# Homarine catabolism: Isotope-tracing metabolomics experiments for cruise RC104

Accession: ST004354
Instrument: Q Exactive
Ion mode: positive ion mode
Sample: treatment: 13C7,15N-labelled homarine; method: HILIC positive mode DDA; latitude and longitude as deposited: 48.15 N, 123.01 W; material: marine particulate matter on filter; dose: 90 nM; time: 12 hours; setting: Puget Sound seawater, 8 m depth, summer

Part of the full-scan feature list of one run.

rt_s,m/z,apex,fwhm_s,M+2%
1437,542.8473,2.5e4,7,-
1437,203.9250,2.0e4,8,-
1438,187.9448,6.2e4,30,-
1438,88.0956,6.2e4,433,-
1438,160.0228,5.3e4,20,-
1438,78.9563,3.8e4,25,-
1438,62.8536,2.9e4,10,-
1438,359.8806,2.9e4,11,-
1438,63.1117,2.4e4,5,-
1438,214.9008,2.3e4,7,-
1439,166.9220,2.4e4,13,-
1440,286.9280,4.6e4,17,-
1440,378.8791,3.5e4,13,-
1442,121.9733,4.1e4,22,-
1442,198.1853,3.9e4,626,-
1443,710.8124,3.7e4,6,-
1443,94.5469,2.9e4,5,-
1443,396.8653,7.0e4,34,-
1443,539.8467,5.2e4,8,-
1443,205.9349,2.6e4,17,-
1444,524.8114,4.7e4,11,-
1444,129.0894,3.9e4,14,-
1445,206.9433,5.8e4,35,-
1445,564.8296,5.1e4,11,-
1445,206.9145,2.6e4,6,-
1446,128.9709,6.3e4,11,-
1446,356.8971,4.4e4,10,-
1446,424.8514,4.4e4,11,-
1446,228.9340,4.2e4,26,-
1446,458.8654,2.6e4,3,-
1446,62.9904,2.4e4,15,-
1448,549.3665,6.7e4,6,-
1448,128.9333,6.2e4,21,-
1448,227.9372,4.9e4,11,-
1448,91.0421,3.3e4,38,-
1448,62.9733,2.6e4,20,-
1449,110.0716,4.3e4,37,-
1449,131.1179,3.0e4,33,-
1450,294.9057,5.4e4,23,-
1450,886.7976,5.1e4,9,-
1450,509.8497,4.4e4,8,-
1450,561.8288,4.4e4,5,-
1450,76.0399,4.3e4,27,-
1450,586.7864,3.3e4,6,-
1451,480.8478,4.2e4,16,-
1451,655.3308,3.6e4,7,-
1451,112.0620,2.9e4,66,-
1452,875.7749,5.0e4,6,-
1452,312.8830,4.4e4,16,-
1453,84.9641,4.2e4,12,-
1454,212.0739,5.5e4,24,-
1454,687.8014,4.5e4,15,-
1454,169.5146,3.6e4,4,-
1454,159.0304,6.9e4,46,-
1454,77.0392,6.0e4,32,-
1454,154.0444,4.5e4,11,-
1454,233.9906,4.1e4,10,-
1455,656.8335,5.2e4,12,-
1455,293.9087,4.8e4,26,-
1455,235.8502,4.1e4,9,-
1455,391.2840,4.1e4,8,-
1455,63.0087,3.5e4,8,-
1456,106.0865,3.8e4,6,-
1457,374.8833,6.4e4,28,-
1457,312.9074,5.6e4,7,-
1457,198.1851,4.3e4,6,-
1458,91.0419,3.9e4,8,-
1458,62.9917,3.7e4,10,-
1458,129.0613,3.5e4,7,-
1458,238.0672,6.5e4,22,-
1458,129.0575,6.2e4,12,-
1459,507.3760,6.2e4,11,-
1459,160.0228,5.8e4,17,-
1459,219.0473,5.0e4,28,-
1459,604.8482,4.9e4,27,-
1459,214.9398,4.4e4,14,-
1459,82.0144,3.7e4,9,-
1460,740.7843,5.9e4,11,-
1460,812.8043,3.9e4,7,-
1461,227.9372,5.2e4,5,-
1462,608.7937,6.0e4,23,-
1462,209.9419,4.9e4,13,-
1464,707.3423,6.4e4,9,-
1465,697.3223,6.6e4,7,-
1465,168.3803,4.2e4,4,-
1465,124.0413,4.2e4,8,-
1467,128.8498,6.1e4,28,-
1467,531.8317,5.8e4,4,-
1468,128.9734,6.2e4,20,-
1468,273.7370,3.8e4,6,-
1469,454.8424,6.0e4,20,-
1469,525.8989,5.7e4,15,-
1470,855.7664,6.6e4,28,-
1470,569.3761,5.1e4,8,-
1471,118.0864,4.2e4,7,-
1471,886.7665,6.4e4,17,-
1471,447.3480,5.0e4,8,-
1472,88.0955,6.6e4,6,-
1473,62.9561,5.9e4,8,-
1474,62.9917,5.5e4,18,-
